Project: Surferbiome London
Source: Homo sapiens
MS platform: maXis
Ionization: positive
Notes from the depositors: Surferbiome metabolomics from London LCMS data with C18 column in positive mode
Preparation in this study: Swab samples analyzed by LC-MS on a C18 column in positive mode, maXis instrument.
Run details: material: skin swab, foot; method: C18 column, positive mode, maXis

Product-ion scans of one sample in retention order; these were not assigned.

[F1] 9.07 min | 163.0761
85.0259 16
85.0388 26
105.0342 100
117.9796 36
123.0884 12
138.0467 10

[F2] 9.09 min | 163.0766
105.0345 33
105.0518 22
106.0382 45
145.9555 58
148.9583 11
163.0731 100

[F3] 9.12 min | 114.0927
113.0343 15
113.9449 9
114.0922 100
114.1445 4

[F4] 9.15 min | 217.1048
81.0986 6
129.1268 24
135.9298 12
158.1633 15
159.9709 17
182.8963 13
198.1490 17
217.1068 100

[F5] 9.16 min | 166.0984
120.0806 43
123.0951 17
124.0883 44
124.1162 21
125.0725 22
137.1071 23
137.9721 17
147.1202 23
148.0911 25
150.1106 27
154.1018 17
166.0990 100

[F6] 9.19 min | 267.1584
119.0878 18
125.0904 10
146.8479 14
151.1255 10
167.0674 16
189.1342 10
208.1036 10
209.1459 15
209.8537 14
225.1310 14
250.1588 15
251.2415 18
265.1380 14
267.1552 100

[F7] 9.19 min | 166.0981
84.0500 18
119.9114 11
120.0747 14
124.0915 31
125.0879 17
163.9016 13
166.0988 100

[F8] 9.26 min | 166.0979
120.0797 26
120.1288 5
124.0901 48
124.8944 4
125.0736 16
131.0533 17
166.0997 100

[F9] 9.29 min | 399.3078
89.0612 12
132.1069 12
185.0741 9
190.8956 10
191.8994 10
201.0858 13
217.1492 12
262.2128 10
278.2228 13
301.2853 11
338.0996 10
360.1863 13
397.2694 11
399.3079 100

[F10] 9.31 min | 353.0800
115.1145 50
125.9408 41
175.1323 40
227.2021 50
304.7700 34
310.9399 35
330.8866 41
333.1759 33
333.2089 38
336.3036 44
338.3007 33
351.1143 49
351.1659 39
351.2149 100

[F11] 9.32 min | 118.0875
76.9337 15
118.0857 100

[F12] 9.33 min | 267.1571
101.0602 16
115.0421 17
136.0731 28
158.0077 20
170.8576 15
183.1080 15
185.1391 22
193.0882 12
197.1310 19
209.1081 12
223.1247 26
223.1455 12
249.1375 17
267.1576 100

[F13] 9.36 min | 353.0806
151.0475 34
151.1012 42
174.8252 36
181.8786 34
183.0977 33
183.9487 35
208.9218 33
284.8142 34
285.9392 31
326.9077 39
350.9926 35
351.1217 33
351.1724 47
351.2123 100

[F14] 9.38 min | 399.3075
101.0982 16
123.0464 16
133.0867 14
190.9022 14
194.9906 13
199.0812 15
229.1240 11
335.2876 12
337.1034 11
353.2335 11
357.1297 18
397.3256 11
397.3315 26
399.3083 100

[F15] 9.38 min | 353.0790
128.0714 22
204.9010 14
209.1541 14
228.2102 12
243.1310 12
259.0935 14
283.8750 15
313.1877 12
316.2239 15
332.3095 11
338.2681 17
351.1750 16
351.2053 100
353.0779 21

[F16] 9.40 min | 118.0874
116.7756 16
117.0808 13
117.1014 20
117.7442 14
117.8068 4
118.0868 100
118.2906 12

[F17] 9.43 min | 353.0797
108.0995 19
133.1123 20
145.0996 17
161.0336 17
190.9046 21
225.0477 24
241.1458 19
278.8808 27
283.1562 17
331.0217 21
333.2098 24
351.1823 41
351.2148 100
353.0818 41

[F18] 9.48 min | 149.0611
105.0274 11
106.0382 13
107.9711 15
118.9619 10
126.9625 10
130.8694 22
149.0610 100

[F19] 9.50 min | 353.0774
133.0866 36
145.0895 42
219.0751 37
233.0765 41
237.1088 40
308.1351 39
311.1258 36
315.3088 40
318.2241 57
333.1872 42
350.3325 46
351.2161 100
351.2656 52
353.0779 69

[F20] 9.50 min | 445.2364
82.9906 21
129.8954 23
130.1605 38
131.0830 20
132.0994 41
181.0880 20
185.0876 21
259.0389 41
303.6848 20
387.9361 24
399.3657 20
409.1578 22
443.3337 66
445.2375 100

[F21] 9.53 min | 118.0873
77.1974 9
105.3169 15
118.0877 100

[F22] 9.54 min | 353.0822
103.0791 20
105.0339 26
123.0426 30
137.0983 31
161.1298 21
220.7803 20
233.0262 22
236.8929 20
269.1090 23
291.1197 27
292.1653 21
309.2056 27
351.1241 25
351.2159 100

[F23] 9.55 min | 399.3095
101.0628 13
103.0670 12
105.0380 10
132.1031 11
190.9011 15
197.0065 13
249.1387 12
284.2651 11
285.7988 15
337.1152 12
358.2030 10
359.6718 14
382.1615 10
399.3094 100

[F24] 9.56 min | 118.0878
82.0068 18
114.1040 2
118.0882 100

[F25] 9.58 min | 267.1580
97.1110 34
100.1095 30
148.0815 18
172.1153 12
183.1057 40
189.1342 44
194.1009 28
202.0742 26
207.0983 35
209.7759 13
233.0710 16
249.1479 36
265.2318 32
267.1608 100

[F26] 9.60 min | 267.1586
98.9845 49
138.0649 19
163.1129 28
167.1078 18
185.1171 19
185.1955 19
187.1158 23
206.0803 20
209.1174 17
230.0481 18
231.1348 23
249.1498 27
251.1396 18
267.1546 100

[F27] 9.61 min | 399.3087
88.1145 14
126.8929 14
163.0726 15
183.1375 14
193.1600 11
336.6648 11
337.1013 22
337.2085 12
339.1156 12
352.8524 14
380.3157 13
381.2311 13
397.2869 25
399.3075 100

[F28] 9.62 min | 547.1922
84.0936 13
102.0980 11
118.0874 13
190.9149 12
207.0635 11
233.0801 22
235.0889 12
307.2251 12
337.1040 100
338.1103 25
339.1194 18
365.1456 20
519.0537 12
545.3535 12

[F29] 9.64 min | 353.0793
139.0764 38
147.1155 47
199.1574 59
245.1909 48
262.7482 48
277.2265 42
289.0873 45
310.3033 42
333.1479 80
335.2920 35
351.1414 41
351.1685 100
351.2148 71
353.0764 40

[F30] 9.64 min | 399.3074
101.0685 14
117.0682 11
157.0898 8
163.0705 12
163.1517 10
208.9131 8
308.9740 12
330.1720 9
339.1358 7
374.8857 7
397.1928 17
397.2563 8
397.3137 11
399.3097 100

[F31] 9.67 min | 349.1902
113.1313 22
151.1036 21
167.0852 26
196.0721 26
207.1467 27
215.2439 25
277.2592 32
312.2283 21
313.1936 28
333.1797 21
333.2672 21
333.3102 24
347.1776 24
349.1869 100

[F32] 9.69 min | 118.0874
77.0823 11
118.0878 100

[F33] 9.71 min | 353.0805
147.8209 30
171.0769 29
173.1502 20
189.0693 22
251.1227 20
270.2027 20
311.2119 19
333.2010 21
335.3004 27
351.1758 34
351.2177 100
351.2624 19
351.3848 27
353.0825 24

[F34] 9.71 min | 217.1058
90.9818 26
125.1353 18
135.0624 22
153.9396 19
158.1561 24
176.0395 20
188.1329 17
215.1195 16
217.1078 100

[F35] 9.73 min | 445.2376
107.9695 37
130.1590 34
131.1657 20
147.8739 20
179.0722 22
181.9460 20
239.0842 20
243.1073 20
315.0987 21
389.1775 24
402.9751 24
442.2579 19
443.3410 100
445.2333 64

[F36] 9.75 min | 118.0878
95.0401 13
118.0888 100

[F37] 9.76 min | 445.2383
107.9674 27
116.0534 34
123.0095 26
130.1554 25
149.0656 26
177.0854 26
317.1806 24
340.2065 27
346.1797 28
399.2418 45
401.1059 25
429.3596 29
443.3328 74
445.2354 100

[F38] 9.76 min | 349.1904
85.1051 34
127.1445 26
128.1170 34
133.0943 32
148.0045 29
149.0802 31
151.0918 46
220.2666 26
230.1252 28
265.8514 37
303.1567 27
335.2820 28
338.1052 29
349.1865 100

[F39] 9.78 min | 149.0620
92.0466 16
105.0363 45
106.0406 23
116.9674 21
131.8404 2
137.0843 9
147.0869 26
147.1423 22
149.0609 100

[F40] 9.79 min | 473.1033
116.0537 51
127.0436 27
130.1605 26
163.0836 27
172.1171 100
227.1493 30
263.1324 26
303.8284 25
321.9458 33
337.0981 63
470.3899 27
471.0948 33
471.3347 52
473.1064 78

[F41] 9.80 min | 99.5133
82.9566 8
89.0053 100

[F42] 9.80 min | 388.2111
89.0616 46
133.0872 73
163.0733 59
169.0933 47
174.0561 55
225.1075 58
235.1793 54
250.1843 44
288.0645 49
306.8153 43
333.1447 59
341.1908 100
371.2316 49
386.1858 57

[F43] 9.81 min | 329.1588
95.0826 16
105.0407 22
132.1052 16
148.8132 17
149.0619 59
158.9617 18
173.0950 18
176.9926 16
209.1204 18
222.9830 21
290.8242 16
295.1967 18
327.2094 16
329.1595 100

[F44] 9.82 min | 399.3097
96.9211 17
130.1609 16
132.0981 16
178.9680 15
190.9757 15
231.1266 14
275.1615 17
313.1529 14
329.2189 16
337.1032 16
343.7491 15
351.1151 16
397.1807 15
399.3058 100

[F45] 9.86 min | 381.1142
164.1562 73
185.1341 94
203.1331 90
211.0880 66
213.1174 61
225.0325 59
302.7267 69
335.0371 58
339.1723 70
341.9641 64
379.0732 61
379.1375 67
379.2068 100
379.2734 59

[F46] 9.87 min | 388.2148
140.9729 76
163.0757 100
195.1389 49
217.7574 62
219.0942 53
222.1531 54
223.1022 57
251.0030 56
341.1938 80
343.0764 51
371.2315 83
386.2605 60
386.4015 46
388.2109 59

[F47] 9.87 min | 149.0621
80.9484 40
91.0562 38
105.0340 56
107.9675 9
116.9697 31
120.9459 21
123.9728 28
149.0603 100

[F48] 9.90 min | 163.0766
99.0962 30
105.0361 24
106.0347 16
116.9784 49
143.9578 27
149.9750 33
163.0776 100

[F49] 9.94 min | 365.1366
90.9767 6
158.9647 9
160.0332 5
160.9675 6
184.8822 9
203.0471 6
226.9518 11
226.9986 6
227.2412 6
227.9489 6
243.1018 5
250.1269 5
349.2101 6
365.1377 100

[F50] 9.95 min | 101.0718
98.0121 9
101.0713 100

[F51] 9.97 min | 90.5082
76.9409 8
78.0010 41
78.9980 9
79.0197 28
79.9995 8
83.9974 11
86.9376 7
87.0052 86
88.0043 100
88.0239 27
89.0025 44

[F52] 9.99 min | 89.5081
77.9998 14
79.0190 5
86.0067 7
87.0051 100
88.0061 12
